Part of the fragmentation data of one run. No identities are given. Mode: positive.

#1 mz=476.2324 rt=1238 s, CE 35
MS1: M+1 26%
mass,Abund
459.381,6
458.306,8
451.795,23
450.430,17
397.463,8
393.437,5
361.252,8
345.027,37
338.965,15
314.962,3
285.089,4
258.067,4
256.062,5
230.003,11
183.004,100
164.893,14

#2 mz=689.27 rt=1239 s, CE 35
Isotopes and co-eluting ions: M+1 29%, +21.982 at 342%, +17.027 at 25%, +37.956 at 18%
mass,Abund
671.096,39
670.079,71
653.188,17
650.730,72
639.956,15
575.283,9
540.221,25
538.254,100
527.097,77
296.090,31

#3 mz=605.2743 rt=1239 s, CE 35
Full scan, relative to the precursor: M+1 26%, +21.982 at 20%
mass,Abund
597.161,24
589.477,19
588.035,43
587.300,24
570.226,10
559.757,6
548.877,10
522.756,33
508.250,23
500.466,11
490.954,9
490.234,8
482.371,15
477.497,9
473.269,33
471.237,8
470.398,14
462.258,15
455.252,17
445.368,17
420.453,8
418.422,7
409.265,8
346.317,26
263.132,6
261.126,100
243.158,7
183.054,20

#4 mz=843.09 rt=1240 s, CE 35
mass,Abund
825.474,41
806.461,31
749.475,25
745.445,100
744.374,12
706.914,14
695.030,66
595.339,75
574.779,35
562.969,22
525.164,24
520.136,8
497.063,31
378.079,18
323.104,23

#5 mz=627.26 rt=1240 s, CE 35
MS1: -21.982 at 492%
mass,Abund
609.258,12
608.568,8
595.780,12
591.108,7
583.519,11
558.382,5
554.507,7
511.569,3
508.159,6
498.250,6
473.283,8
465.084,9
447.170,5
441.216,3
436.218,13
385.421,12
367.274,100
223.202,3

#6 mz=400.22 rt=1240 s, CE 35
mass,Abund
388.011,9
383.351,21
382.179,24
374.385,5
365.319,7
355.955,5
354.130,4
353.328,4
343.293,13
313.197,8
308.933,6
304.279,10
286.228,11
285.000,5
269.226,3
268.116,3
254.933,3
254.026,100
246.097,42
227.030,3
225.958,25
169.062,4
155.078,15
147.086,28
132.106,10
129.946,4
126.919,3
115.980,4

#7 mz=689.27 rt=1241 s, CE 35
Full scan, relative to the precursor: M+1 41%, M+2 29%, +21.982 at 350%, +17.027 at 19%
mass,Abund
629.441,10
617.166,27
609.291,67
527.362,54
525.474,34
509.270,12
506.492,84
489.260,9
488.115,18
462.169,68
456.328,52
429.232,70
365.098,20
344.203,100

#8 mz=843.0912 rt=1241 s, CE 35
mass,Abund
825.455,100
744.430,47
538.320,29
498.165,69
497.201,93
348.221,31
328.917,52

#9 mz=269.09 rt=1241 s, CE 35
mass,Abund
181.911,13
137.087,100
109.979,9

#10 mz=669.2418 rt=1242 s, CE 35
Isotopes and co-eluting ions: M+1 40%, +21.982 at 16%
mass,Abund
651.185,100
633.753,45
507.308,61
325.295,28
317.376,60

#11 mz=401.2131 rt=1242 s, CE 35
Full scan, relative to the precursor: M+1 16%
mass,Abund
392.812,13
390.780,12
385.240,4
384.456,12
368.201,8
367.161,5
366.129,7
354.182,14
353.327,8
342.655,6
305.241,42
304.285,24
289.145,3
288.118,3
287.291,100
286.337,50
270.025,7
259.215,9
258.309,5
256.194,11
251.871,5
175.045,4
132.830,4

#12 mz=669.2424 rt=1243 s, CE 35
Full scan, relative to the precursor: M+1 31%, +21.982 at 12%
mass,Abund
640.976,33
571.147,51
506.846,81
483.252,13
420.130,88
344.961,22
330.115,100

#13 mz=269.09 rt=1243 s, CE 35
mass,Abund
260.163,9
252.958,4
252.167,4
251.228,24
242.818,6
167.110,3
136.999,100

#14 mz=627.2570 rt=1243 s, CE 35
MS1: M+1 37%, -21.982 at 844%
mass,Abund
591.368,40
565.425,52
563.320,56
527.235,14
370.185,13
369.282,39
368.313,27
367.355,100
344.785,31

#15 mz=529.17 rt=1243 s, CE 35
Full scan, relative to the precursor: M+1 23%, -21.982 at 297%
mass,Abund
512.401,4
511.585,4
500.324,4
484.155,3
400.029,3
368.272,28
367.221,100
365.336,5
347.086,30
268.961,7
261.068,10
205.052,10

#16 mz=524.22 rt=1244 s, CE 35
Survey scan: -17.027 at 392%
mass,Abund
507.136,23
506.381,100
505.028,10
500.961,5
488.043,4
466.490,14
443.801,9
436.087,17
378.257,9
373.384,9
361.711,7
358.907,3
345.028,19
306.766,15
182.838,3

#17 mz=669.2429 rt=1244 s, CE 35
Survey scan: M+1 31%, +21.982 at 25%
mass,Abund
652.261,41
650.925,89
634.139,55
633.399,15
604.763,100
601.712,40
571.093,26
559.778,29
519.408,12
518.166,56
507.184,15
502.526,38
500.141,7
488.422,33
486.313,10
475.468,29
443.386,17
431.219,7
420.339,20
402.221,56
344.777,45
324.919,20
324.111,73
306.350,8

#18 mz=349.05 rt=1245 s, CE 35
mass,Abund
331.285,13
330.211,10
310.244,8
235.984,3
233.006,10
136.909,100
118.886,12

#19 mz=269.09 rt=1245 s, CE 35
mass,Abund
259.949,9
253.267,5
251.224,23
225.069,3
205.235,4
137.034,100

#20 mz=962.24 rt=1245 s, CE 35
mass,Abund
881.299,100
863.382,45
520.082,48

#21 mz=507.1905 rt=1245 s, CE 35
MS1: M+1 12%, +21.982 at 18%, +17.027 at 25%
mass,Abund
501.204,28
497.276,12
491.058,55
490.230,48
487.573,24
476.008,51
471.904,7
465.398,27
454.229,40
443.468,100
426.958,20
403.377,23
379.098,12
346.166,30
345.297,45
331.022,24
325.845,25
317.083,15
309.296,22
303.998,9
283.008,28
262.286,14
261.271,10
247.062,45
244.936,7
187.167,8
182.881,37
151.990,24

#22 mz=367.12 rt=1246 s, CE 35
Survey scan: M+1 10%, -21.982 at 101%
mass,Abund
205.122,100

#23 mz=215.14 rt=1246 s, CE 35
mass,Abund
197.122,11
187.102,5
169.168,89
159.093,4
154.952,6
117.848,7
69.935,100

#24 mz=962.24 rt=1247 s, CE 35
mass,Abund
944.073,100
925.277,83
921.680,76
793.054,36
628.372,70

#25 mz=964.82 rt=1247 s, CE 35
mass,Abund
915.281,37
853.510,56
521.750,44
357.384,100

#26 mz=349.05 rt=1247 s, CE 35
mass,Abund
342.744,6
329.824,12
316.371,6
306.919,3
235.168,4
233.041,23
208.099,3
136.990,100
118.924,14

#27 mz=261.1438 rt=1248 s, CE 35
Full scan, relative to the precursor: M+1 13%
mass,Abund
243.061,30
215.086,5
148.046,100
130.000,6
86.037,8

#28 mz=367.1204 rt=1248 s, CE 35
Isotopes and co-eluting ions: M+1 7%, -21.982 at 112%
mass,Abund
349.225,4
205.088,100

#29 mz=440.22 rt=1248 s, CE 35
mass,Abund
431.525,6
423.355,100
422.210,30
406.350,12
405.346,12
398.362,15
393.824,13
388.374,8
384.327,9
383.266,51
381.281,49
380.233,43
366.367,10
365.345,30
362.319,5
348.210,46
320.186,36
306.092,5
305.051,17
277.216,6
244.137,8
232.201,20
215.145,74
209.158,8
198.121,9
191.068,8
172.155,6
151.819,5

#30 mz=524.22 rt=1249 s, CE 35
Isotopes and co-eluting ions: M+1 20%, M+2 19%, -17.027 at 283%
mass,Abund
515.109,36
507.058,26
506.260,100
480.336,10
435.044,7
416.160,37
409.403,27
392.231,29
344.864,5
341.939,16
340.914,22
230.204,12

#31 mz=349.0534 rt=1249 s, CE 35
mass,Abund
342.750,12
331.103,27
313.166,8
233.253,14
228.959,7
136.892,100
135.981,11
118.935,6

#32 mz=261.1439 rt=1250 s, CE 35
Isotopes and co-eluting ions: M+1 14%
mass,Abund
243.023,34
226.039,5
215.081,7
147.936,100
130.034,4
85.977,8

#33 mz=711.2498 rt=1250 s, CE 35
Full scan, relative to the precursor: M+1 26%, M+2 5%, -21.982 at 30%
mass,Abund
582.737,3
529.355,4
367.237,100
363.103,6

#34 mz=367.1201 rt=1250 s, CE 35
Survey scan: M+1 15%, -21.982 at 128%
mass,Abund
205.064,100

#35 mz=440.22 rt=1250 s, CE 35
mass,Abund
424.361,5
423.324,100
422.272,25
405.452,25
404.221,8
400.995,6
398.332,14
394.105,10
383.350,40
381.344,63
380.346,49
366.205,9
365.297,24
349.213,13
348.213,72
341.286,10
337.254,18
324.046,13
320.363,19
306.208,6
305.278,22
244.025,14
232.154,25
215.083,48
197.830,10
181.179,5
173.077,5
171.853,9

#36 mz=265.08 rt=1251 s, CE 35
mass,Abund
246.967,100
230.044,7
228.995,29
219.038,37
217.087,6
199.037,5
166.139,3
150.010,9

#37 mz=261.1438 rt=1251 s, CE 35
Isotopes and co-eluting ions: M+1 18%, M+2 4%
mass,Abund
243.109,41
226.075,5
215.088,3
148.015,100
129.978,5

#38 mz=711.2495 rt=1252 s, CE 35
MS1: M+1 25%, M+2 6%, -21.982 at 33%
mass,Abund
692.917,7
675.455,3
596.548,3
559.177,4
529.252,3
367.297,100
361.686,4

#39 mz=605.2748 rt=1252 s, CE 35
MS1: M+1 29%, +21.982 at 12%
mass,Abund
587.030,36
569.291,12
568.387,3
566.923,5
561.284,3
545.379,6
524.231,9
521.759,13
516.205,5
506.738,18
499.669,4
490.451,4
489.739,5
486.468,6
476.503,12
471.015,6
458.397,3
443.175,10
442.354,4
440.079,5
425.001,11
389.081,6
371.370,5
344.929,27
261.114,100
224.788,5

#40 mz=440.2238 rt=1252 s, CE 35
mass,Abund
424.124,6
423.378,100
422.700,68
406.269,16
398.131,17
394.226,8
386.977,5
383.396,50
381.195,28
380.321,57
365.345,14
354.906,13
348.306,82
341.288,12
326.022,5
325.135,5
308.841,7
305.034,21
270.273,5
244.032,6
232.223,31
216.189,6
215.193,97
209.086,7
207.023,6
205.950,5
198.084,6
191.075,7

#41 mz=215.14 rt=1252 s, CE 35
mass,Abund
197.086,27
169.030,77
117.977,5
69.889,100

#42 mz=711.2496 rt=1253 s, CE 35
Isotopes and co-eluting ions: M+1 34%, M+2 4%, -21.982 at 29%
mass,Abund
694.627,8
692.497,3
564.027,4
561.333,4
367.286,100

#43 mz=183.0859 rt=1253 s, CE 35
mass,Abund
164.971,100
146.828,51
141.850,6
128.972,11

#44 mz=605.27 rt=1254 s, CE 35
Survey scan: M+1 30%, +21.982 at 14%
mass,Abund
589.035,10
587.097,5
569.217,6
529.395,8
524.664,6
506.992,17
476.579,5
462.173,3
389.004,9
381.861,4
344.975,5
261.198,100
243.085,6
195.113,5
183.136,3

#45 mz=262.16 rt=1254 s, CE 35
mass,Abund
244.124,12
216.124,12
204.147,10
203.122,5
185.014,16
149.037,32
147.989,37
144.935,100
87.003,3
84.919,31

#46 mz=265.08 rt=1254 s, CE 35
mass,Abund
246.943,100
230.093,8
229.028,28
219.068,39
217.077,5
205.096,3
199.107,5
166.066,3
149.988,7

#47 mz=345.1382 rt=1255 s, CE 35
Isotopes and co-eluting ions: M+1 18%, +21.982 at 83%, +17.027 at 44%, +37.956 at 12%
mass,Abund
335.900,8
334.111,7
327.250,4
307.162,4
303.715,3
264.153,12
231.004,4
183.005,100
164.834,17
128.934,6

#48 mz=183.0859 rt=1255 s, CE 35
mass,Abund
164.904,100
146.881,50
141.816,9
128.991,7

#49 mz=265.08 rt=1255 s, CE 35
mass,Abund
247.992,3
246.995,100
230.054,10
228.945,27
219.034,37
217.169,4
199.112,5
150.003,7

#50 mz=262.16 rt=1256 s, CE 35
mass,Abund
244.124,19
185.032,16
149.017,9
147.968,16
144.997,100
84.923,36

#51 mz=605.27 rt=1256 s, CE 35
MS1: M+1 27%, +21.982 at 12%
mass,Abund
596.590,5
593.463,13
587.468,20
586.753,7
570.453,4
568.767,6
567.190,4
561.109,6
559.152,8
529.500,5
516.262,6
513.780,8
506.930,21
500.159,4
498.427,6
443.165,7
344.407,5
294.929,3
261.183,100
242.920,13

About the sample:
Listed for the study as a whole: food metagenome, blank sample
MS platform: LTQ-FT (Thermo Fisher Scientific)
Sample: food: Pork hum; organism: food metagenome
Title: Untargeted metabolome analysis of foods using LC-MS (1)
